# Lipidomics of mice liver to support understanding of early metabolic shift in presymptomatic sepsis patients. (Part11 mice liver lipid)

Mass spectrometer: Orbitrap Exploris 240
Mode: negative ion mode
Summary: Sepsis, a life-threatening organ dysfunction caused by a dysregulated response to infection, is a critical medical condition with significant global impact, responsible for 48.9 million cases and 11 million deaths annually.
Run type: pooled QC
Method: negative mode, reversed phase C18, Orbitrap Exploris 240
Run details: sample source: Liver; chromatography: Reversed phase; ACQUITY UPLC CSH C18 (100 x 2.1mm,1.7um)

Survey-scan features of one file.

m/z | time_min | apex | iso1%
224.027 | 13.61 | 1.1e7 | 8
297.047 | 13.61 | 1.0e7 | -
202.079 | 13.61 | 1.0e7 | 10
240.058 | 13.61 | 9.7e6 | 9
1163.265 | 13.61 | 8.9e6 | 104
225.025 | 13.61 | 8.0e6 | -
1243.261 | 13.61 | 7.0e6 | 96
241.056 | 13.61 | 6.6e6 | -
1192.282 | 13.61 | 5.7e6 | 60
387.097 | 13.61 | 5.2e6 | 33
1190.282 | 13.61 | 5.1e6 | 91
1241.276 | 13.61 | 3.6e6 | 108
1200.287 | 13.61 | 2.6e6 | 80
203.087 | 13.61 | 2.4e6 | -
298.047 | 13.61 | 2.1e6 | -
1174.464 | 13.61 | 1.7e6 | -
1199.287 | 13.61 | 1.7e6 | -
1227.209 | 13.61 | 1.6e6 | 120
299.043 | 13.61 | 1.6e6 | -
831.659 | 13.62 | 8.7e6 | 49
1176.183 | 13.62 | 6.2e6 | -
1087.128 | 13.62 | 3.8e6 | 64
1085.128 | 13.62 | 3.1e6 | 102
743.139 | 13.63 | 1.2e7 | 57
815.178 | 13.63 | 9.1e6 | 79
1177.180 | 13.63 | 7.5e6 | 84
1175.183 | 13.63 | 5.0e6 | -
862.185 | 13.63 | 1.5e6 | 75
1115.212 | 13.64 | 2.2e7 | 111
1025.161 | 13.64 | 1.4e7 | 96
1099.196 | 13.64 | 1.9e6 | 76
1097.201 | 13.64 | 1.6e6 | 101
1229.206 | 13.65 | 2.6e6 | 108
1153.187 | 13.65 | 1.9e6 | 78
1161.227 | 13.67 | 1.7e6 | 92
1277.100 | 13.70 | 1.7e6 | 115
815.178 | 13.76 | 1.5e7 | 79
593.122 | 13.76 | 9.3e6 | 52
905.228 | 13.76 | 8.5e6 | 84
639.128 | 13.76 | 4.8e6 | 59
